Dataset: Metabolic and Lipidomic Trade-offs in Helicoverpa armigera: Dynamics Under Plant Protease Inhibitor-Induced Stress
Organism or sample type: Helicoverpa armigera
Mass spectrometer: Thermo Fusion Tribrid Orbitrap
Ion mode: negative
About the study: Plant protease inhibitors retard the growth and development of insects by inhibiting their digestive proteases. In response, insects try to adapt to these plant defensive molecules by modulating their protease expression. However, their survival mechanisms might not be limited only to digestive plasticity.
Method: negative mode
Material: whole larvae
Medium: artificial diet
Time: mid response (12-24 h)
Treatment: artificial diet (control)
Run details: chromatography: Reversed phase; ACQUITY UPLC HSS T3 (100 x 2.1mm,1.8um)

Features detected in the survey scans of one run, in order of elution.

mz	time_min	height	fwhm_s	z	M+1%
530.303	2.98	9.7e4	16	1	26
1103.652	2.98	5.7e4	12	1	62
1127.652	2.98	3.6e4	12	1	49
1039.600	2.98	3.2e4	16	1	51
806.265	2.98	2.7e4	17	1	38
541.309	2.98	2.6e4	12	-	-
734.265	2.98	2.3e4	17	-	-
1107.587	2.98	2.3e4	16	1	52
592.304	2.98	1.9e4	14	-	-
802.253	2.98	1.3e4	17	-	-
980.616	2.98	1.2e4	12	-	-
480.310	3.01	9.7e4	16	1	29
670.290	3.01	5.0e4	16	1	35
666.278	3.01	3.2e4	17	1	32
624.293	3.01	3.2e4	17	1	31
540.363	3.01	2.2e4	16	-	-
903.629	3.01	1.5e4	17	-	-
754.249	3.01	1.3e4	12	-	-
1175.575	3.01	1.2e4	14	-	-
822.237	3.01	1.2e4	16	-	-
812.282	3.04	5.9e4	17	1	35
738.277	3.04	4.2e4	16	1	36
540.300	3.04	3.3e4	14	-	-
880.269	3.04	3.2e4	19	1	28
1171.639	3.04	2.9e4	14	1	48
692.280	3.04	2.8e4	17	1	32
947.613	3.04	2.1e4	14	1	50
760.268	3.04	2.0e4	19	-	-
654.312	3.04	1.5e4	14	-	-
660.292	3.04	1.3e4	14	-	-
540.294	3.04	1.2e4	16	-	-
728.278	3.04	1.1e4	14	-	-
686.261	3.04	1.1e4	16	-	-
598.290	3.07	4.5e4	17	1	26
409.236	3.07	1.8e4	28	-	-
874.252	3.07	1.6e4	17	-	-
790.286	3.07	9.5e3	16	-	-
387.115	3.09	2.0e4	20	-	-
409.227	3.09	2.0e4	11	-	-
545.276	3.09	1.8e4	14	-	-
948.256	3.09	1.7e4	16	-	-
360.715	3.09	1.6e4	37	-	-
1014.600	3.09	1.5e4	11	1	74
828.256	3.09	1.3e4	16	-	-
942.239	3.09	1.2e4	17	-	-
1082.587	3.09	1.1e4	9	1	65
896.243	3.09	1.1e4	16	-	-
878.625	3.12	4.9e4	11	1	45
946.613	3.12	2.3e4	11	-	-
328.099	3.12	2.0e4	11	-	-
860.578	3.12	1.9e4	11	1	45
485.304	3.12	1.8e4	11	-	-
717.213	3.12	1.7e4	7	1	34
299.096	3.12	1.5e4	9	-	-
323.259	3.12	1.5e4	13	-	-
874.547	3.12	1.5e4	29	-	-
528.215	3.12	1.4e4	12	-	-
383.274	3.12	1.4e4	11	-	-
425.258	3.12	1.2e4	11	-	-
268.779	3.12	1.1e4	38	-	-
503.240	3.12	1.1e4	11	-	-
869.583	3.12	1.1e4	7	-	-
970.612	3.12	1.1e4	17	-	-
587.255	3.15	8.3e4	12	1	30
316.948	3.15	5.0e4	17	-	-
655.242	3.15	4.3e4	9	1	29
378.919	3.15	4.0e4	12	-	-
384.935	3.15	3.5e4	14	-	-
452.923	3.15	3.4e4	12	-	-
248.961	3.15	3.3e4	16	-	-
310.931	3.15	2.9e4	26	-	-
441.250	3.15	2.9e4	12	-	-
723.230	3.15	2.9e4	9	1	32
581.237	3.15	2.8e4	13	1	30
419.269	3.15	2.8e4	12	1	16
446.906	3.15	2.8e4	28	-	-
255.233	3.15	2.8e4	22	-	-
767.592	3.15	2.7e4	11	1	52
649.225	3.15	2.2e4	9	1	35
509.238	3.15	2.0e4	9	-	-
242.944	3.15	1.9e4	25	-	-
514.894	3.15	1.8e4	12	-	-
520.910	3.15	1.8e4	12	-	-
468.269	3.15	1.7e4	9	-	-
467.253	3.15	1.5e4	12	-	-
603.229	3.15	1.4e4	11	-	-
577.226	3.15	1.3e4	7	-	-
791.217	3.15	1.3e4	7	-	-
582.881	3.15	1.2e4	12	-	-
446.288	3.15	1.2e4	11	-	-
588.898	3.15	1.1e4	11	-	-
785.200	3.15	1.1e4	7	-	-
260.874	3.15	1.1e4	32	-	-
890.542	3.15	1.0e4	27	1	54
671.216	3.15	1.0e4	9	-	-
882.561	3.15	9.9e3	7	-	-
362.941	3.15	9.4e3	25	-	-
444.334	3.18	6.0e4	13	1	26
387.231	3.18	4.7e4	11	-	-
397.260	3.18	3.6e4	13	1	24
383.277	3.18	3.4e4	14	-	-
445.260	3.18	3.0e4	18	1	30
513.250	3.18	2.5e4	12	1	31
394.891	3.18	1.8e4	26	-	-
301.166	3.18	1.8e4	11	-	-
337.143	3.18	1.5e4	7	-	-
383.311	3.18	1.5e4	13	-	-
535.241	3.18	1.2e4	9	-	-
512.322	3.18	1.1e4	11	-	-
872.531	3.18	9.9e3	20	1	66
838.297	3.21	5.3e4	5	-	-
906.284	3.21	2.9e4	5	-	-
972.629	3.21	2.6e4	9	-	-
449.269	3.21	2.4e4	25	-	-
625.310	3.21	1.8e4	50	-	-
383.304	3.21	1.8e4	18	-	-
786.285	3.21	1.6e4	8	-	-
772.317	3.21	1.4e4	8	-	-
686.308	3.21	1.3e4	48	-	-
446.089	3.21	1.2e4	13	-	-
495.319	3.21	1.1e4	20	-	-
1197.657	3.21	1.1e4	25	-	-
626.348	3.21	9.5e3	11	-	-
997.629	3.27	3.8e4	15	-	-
583.337	3.27	2.4e4	39	1	40
718.297	3.27	2.3e4	43	-	-
618.320	3.27	2.1e4	36	-	-
704.328	3.27	2.0e4	48	-	-
1085.680	3.27	1.7e4	11	1	69
625.471	3.27	1.4e4	62	-	-
562.381	3.27	1.1e4	13	-	-
780.265	3.27	1.0e4	48	-	-
1065.617	3.27	1.0e4	17	-	-
1109.605	3.27	1.0e4	20	-	-
696.306	3.28	6.9e4	20	1	36
567.321	3.28	5.9e4	17	-	-
619.321	3.28	5.4e4	22	1	40
650.309	3.28	4.3e4	27	1	30
1129.669	3.28	4.0e4	15	1	55
380.282	3.28	3.8e4	15	1	25
562.368	3.28	2.5e4	18	-	-
610.375	3.28	2.1e4	15	-	-
680.327	3.28	2.0e4	30	1	52
339.255	3.28	1.7e4	20	-	-
928.642	3.28	1.5e4	11	1	56
712.278	3.28	1.4e4	22	-	-
1077.669	3.28	1.4e4	11	-	-
596.359	3.28	1.1e4	9	-	-
1006.633	3.28	9.7e3	8	-	-
566.308	3.31	5.0e4	9	1	40
478.264	3.31	3.0e4	24	1	43
567.306	3.31	1.5e4	15	-	-
478.254	3.31	1.3e4	15	-	-
955.582	3.31	1.2e4	13	-	-
618.308	3.31	1.2e4	24	-	-
566.315	3.34	6.7e4	18	1	29
590.323	3.34	6.1e4	12	1	35
862.595	3.34	4.9e4	15	1	56
567.373	3.34	4.4e4	11	-	-
566.398	3.34	3.3e4	17	1	27
478.333	3.34	2.5e4	14	-	-
566.293	3.34	1.9e4	15	-	-
601.339	3.34	1.6e4	9	-	-
671.418	3.34	1.3e4	24	1	49
574.326	3.34	1.1e4	13	-	-
578.219	3.34	9.8e3	34	-	-
479.275	3.37	3.8e4	25	-	-
566.390	3.37	3.4e4	17	1	26
479.316	3.37	3.3e4	13	-	-
980.583	3.37	3.1e4	28	1	34
442.298	3.37	2.0e4	17	-	-
1041.617	3.37	1.9e4	20	1	57
931.583	3.37	1.8e4	13	1	62
475.204	3.37	1.5e4	27	-	-
467.314	3.37	1.4e4	16	-	-
481.418	3.37	1.4e4	17	-	-
567.388	3.37	1.0e4	11	-	-
615.354	3.37	1.0e4	13	-	-
1129.602	3.40	1.1e4	29	1	77
608.253	3.43	4.3e4	38	1	28
623.454	3.43	2.8e4	69	-	-
336.255	3.46	7.7e4	14	1	23
1135.619	3.46	7.5e4	32	1	49
979.580	3.46	6.7e4	30	-	-
764.293	3.46	3.8e4	45	1	36
281.249	3.49	8.2e4	22	1	21
566.374	3.49	6.4e4	21	-	-
1047.567	3.49	2.3e4	33	1	53
576.272	3.49	1.5e4	34	-	-
321.211	3.49	1.3e4	28	-	-
1057.604	3.49	1.2e4	34	1	83
428.284	3.49	1.2e4	16	-	-
424.344	3.49	1.0e4	17	-	-
481.312	3.52	2.4e4	19	-	-
562.258	3.52	2.2e4	38	-	-
488.360	3.52	1.9e4	16	1	30
1115.555	3.52	1.6e4	30	1	55
624.458	3.52	1.3e4	39	-	-
393.263	3.52	1.1e4	17	-	-
545.283	3.55	8.7e4	26	-	-
613.270	3.55	4.6e4	28	-	-
445.284	3.55	4.1e4	17	1	34
910.592	3.55	3.8e4	16	1	52
819.623	3.55	3.6e4	12	1	59
998.645	3.55	3.4e4	17	-	-
978.579	3.55	2.3e4	17	-	-
521.335	3.55	2.1e4	17	-	-
467.266	3.55	2.1e4	19	1	31
1066.631	3.55	2.1e4	19	-	-
472.304	3.55	2.0e4	14	-	-
539.266	3.55	1.9e4	25	-	-
554.231	3.55	1.9e4	14	-	-
327.255	3.55	1.7e4	17	-	-
538.335	3.55	1.4e4	25	-	-
607.254	3.55	1.3e4	23	-	-
675.241	3.55	1.2e4	23	-	-
1046.568	3.55	1.2e4	21	-	-
606.237	3.55	1.2e4	44	-	-
841.606	3.55	1.2e4	14	-	-
660.263	3.55	9.7e3	39	-	-
565.337	3.58	3.5e4	42	-	-
494.285	3.58	1.6e4	14	-	-
409.288	3.58	1.5e4	12	-	-
409.292	3.61	4.1e4	16	-	-
409.295	3.61	3.6e4	9	-	-
890.617	3.61	1.5e4	19	-	-
1134.620	3.61	1.1e4	17	-	-
300.263	3.64	2.0e4	35	-	-
460.380	3.64	1.3e4	12	-	-
598.255	3.64	1.1e4	33	-	-
460.300	3.64	1.1e4	14	-	-
342.265	3.66	3.7e4	16	1	31
962.577	3.66	3.3e4	14	1	57
409.326	3.66	2.5e4	17	-	-
474.288	3.66	1.1e4	26	-	-
669.402	3.69	1.6e4	19	-	-
766.218	3.69	1.2e4	26	-	-
624.306	3.72	4.4e4	46	-	-
537.329	3.72	3.3e4	17	-	-
619.312	3.72	2.4e4	12	1	27
459.297	3.72	2.2e4	12	-	-
660.351	3.72	1.7e4	17	-	-
1183.543	3.72	1.2e4	26	-	-
536.253	3.75	4.1e4	39	1	23
504.310	3.75	3.1e4	14	1	27
473.284	3.75	2.9e4	32	-	-
832.281	3.75	2.8e4	37	-	-
900.268	3.75	1.8e4	46	-	-
364.263	3.75	1.7e4	18	-	-
563.274	3.75	1.4e4	35	-	-
651.325	3.75	9.9e3	32	-	-
692.294	3.78	3.1e4	37	1	37
374.291	3.78	2.2e4	16	-	-
828.268	3.78	1.4e4	42	-	-
625.336	3.78	1.2e4	28	-	-
754.294	3.78	9.4e3	39	-	-
838.297	3.81	5.8e4	44	1	32
750.245	3.81	5.7e4	37	1	29
676.240	3.81	3.3e4	42	1	37
744.228	3.81	2.3e4	41	-	-
760.281	3.81	1.9e4	37	1	32
630.244	3.81	1.9e4	39	1	42
426.172	3.81	1.9e4	16	-	-
681.258	3.81	1.6e4	39	-	-
504.406	3.81	1.5e4	14	-	-
808.566	3.81	1.5e4	14	-	-
968.255	3.81	1.2e4	39	-	-
358.252	3.84	8.9e4	16	1	20
717.423	3.84	8.1e4	16	1	44
599.321	3.84	4.2e4	23	1	35
671.418	3.84	3.6e4	16	1	43
604.241	3.84	3.0e4	37	-	-
907.287	3.84	1.4e4	33	-	-
1042.259	3.84	9.9e3	30	1	55
707.394	3.87	4.6e4	16	1	42
397.169	3.87	1.9e4	18	-	-
740.216	3.87	1.4e4	37	1	36
831.400	3.87	1.4e4	16	1	62
698.231	3.87	1.3e4	42	-	-
734.413	3.87	1.3e4	14	-	-
385.271	3.87	1.2e4	14	-	-
854.271	3.87	1.1e4	40	-	-
880.203	3.87	1.1e4	42	1	42
818.232	3.90	3.8e4	37	1	35
442.167	3.90	2.8e4	18	1	21
581.315	3.90	2.8e4	46	1	36
401.087	3.90	2.5e4	16	-	-
886.220	3.90	2.4e4	32	1	37
812.215	3.90	2.1e4	28	1	33
974.271	3.90	1.9e4	42	1	46
672.228	3.90	1.9e4	40	-	-
690.322	3.90	1.7e4	18	1	33
896.256	3.90	1.2e4	33	-	-
352.135	3.90	1.1e4	27	-	-
337.200	3.93	4.5e4	21	-	-
906.285	3.93	3.3e4	49	-	-
329.047	3.93	2.7e4	14	-	-
622.333	3.93	2.6e4	18	1	28
1022.194	3.93	1.1e4	35	-	-
948.190	3.93	9.9e3	34	-	-
350.270	3.96	4.0e4	14	1	24
257.212	3.96	2.6e4	21	-	-
569.297	3.96	1.7e4	16	1	38
525.335	3.96	1.5e4	28	1	44
479.248	3.96	1.4e4	20	-	-
473.175	3.96	1.1e4	20	-	-
808.204	3.96	9.6e3	30	-	-
363.215	3.99	2.2e4	27	1	22
405.187	3.99	1.3e4	20	-	-
524.300	4.02	1.7e4	51	1	39
268.779	4.02	1.2e4	111	-	-
495.288	4.02	1.1e4	23	-	-
477.283	4.02	9.9e3	53	-	-
749.245	4.02	9.6e3	51	-	-
553.315	4.04	4.1e4	14	1	29
631.331	4.04	4.0e4	14	1	27
397.307	4.04	3.0e4	18	-	-
429.286	4.04	1.7e4	14	-	-
473.327	4.04	1.1e4	9	-	-
699.319	4.04	1.0e4	19	-	-
581.370	4.07	4.5e4	16	1	43
707.438	4.07	1.8e4	18	1	59
270.779	4.07	1.2e4	126	-	-
954.207	4.07	1.2e4	44	-	-
580.336	4.07	1.0e4	16	-	-
513.335	4.07	9.7e3	21	-	-
529.281	4.13	8.6e4	23	1	36
356.281	4.13	1.0e4	11	-	-
519.252	4.16	7.3e4	18	1	27
351.127	4.16	1.1e4	12	-	-
463.292	4.22	1.4e4	18	-	-
418.296	4.22	1.1e4	18	-	-
417.286	4.22	9.9e3	53	-	-
466.294	4.25	4.3e4	16	1	31
580.362	4.25	2.0e4	16	-	-
473.283	4.31	3.9e4	34	1	34
360.715	4.31	2.7e4	112	-	-
839.560	4.31	2.5e4	18	1	56
362.714	4.31	2.4e4	112	-	-
492.310	4.31	1.8e4	20	1	38
596.335	4.31	1.1e4	11	-	-
498.193	4.34	6.5e4	18	1	31
453.196	4.34	4.1e4	18	1	16
436.192	4.34	3.9e4	25	1	25
452.187	4.34	3.8e4	18	-	-
541.205	4.34	2.7e4	16	1	35
372.901	4.34	1.2e4	76	-	-
452.872	4.34	1.0e4	51	-	-
462.299	4.37	4.3e4	18	1	20
566.180	4.37	2.4e4	18	-	-
488.164	4.37	2.0e4	23	1	34
312.254	4.37	2.0e4	16	-	-
595.320	4.37	1.1e4	12	-	-
443.302	4.37	1.1e4	23	-	-
576.864	4.40	2.5e4	108	-	-
374.270	4.40	1.7e4	23	1	34
283.228	4.40	1.2e4	34	-	-
469.190	4.40	1.2e4	25	-	-
508.877	4.43	2.2e4	110	-	-
471.348	4.46	9.8e4	14	1	37
464.315	4.46	1.9e4	14	1	32
712.839	4.46	1.7e4	48	-	-
383.317	4.46	1.6e4	26	-	-
539.336	4.46	1.4e4	9	-	-
395.260	4.46	9.8e3	11	-	-
410.273	4.49	4.8e4	16	1	25
301.217	4.49	2.8e4	14	-	-
644.852	4.49	2.2e4	49	-	-
304.914	4.49	1.4e4	57	-	-
608.327	4.49	1.3e4	44	-	-
780.827	4.49	1.0e4	23	-	-
725.428	4.52	1.7e4	14	1	53
639.412	4.52	1.4e4	14	1	42
776.815	4.52	1.3e4	28	-	-
591.318	4.52	1.2e4	12	-	-
655.422	4.52	1.0e4	11	-	-
489.307	4.55	3.1e4	16	-	-
382.296	4.55	1.4e4	12	-	-
773.449	4.58	7.5e4	16	1	44
530.867	4.58	3.0e4	162	-	-
390.301	4.58	1.6e4	16	-	-
523.298	4.58	9.6e3	10	-	-
727.443	4.60	3.7e4	14	1	51
763.420	4.60	2.3e4	14	1	47
341.270	4.60	1.1e4	30	-	-
533.327	4.63	2.0e4	10	-	-
444.312	4.63	1.8e4	14	1	26
631.495	4.63	1.2e4	11	-	-
717.507	4.63	1.0e4	67	-	-
875.549	4.66	1.0e4	23	-	-
422.140	4.69	6.7e4	17	1	20
447.308	4.69	2.9e4	14	1	23
378.151	4.69	2.5e4	11	-	-
440.889	4.69	1.8e4	121	-	-
393.138	4.69	1.3e4	12	-	-
384.884	4.69	9.7e3	142	-	-
345.205	4.69	9.3e3	12	-	-
406.145	4.72	3.3e4	17	1	18
344.281	4.72	1.5e4	11	-	-
609.401	4.72	1.2e4	14	-	-
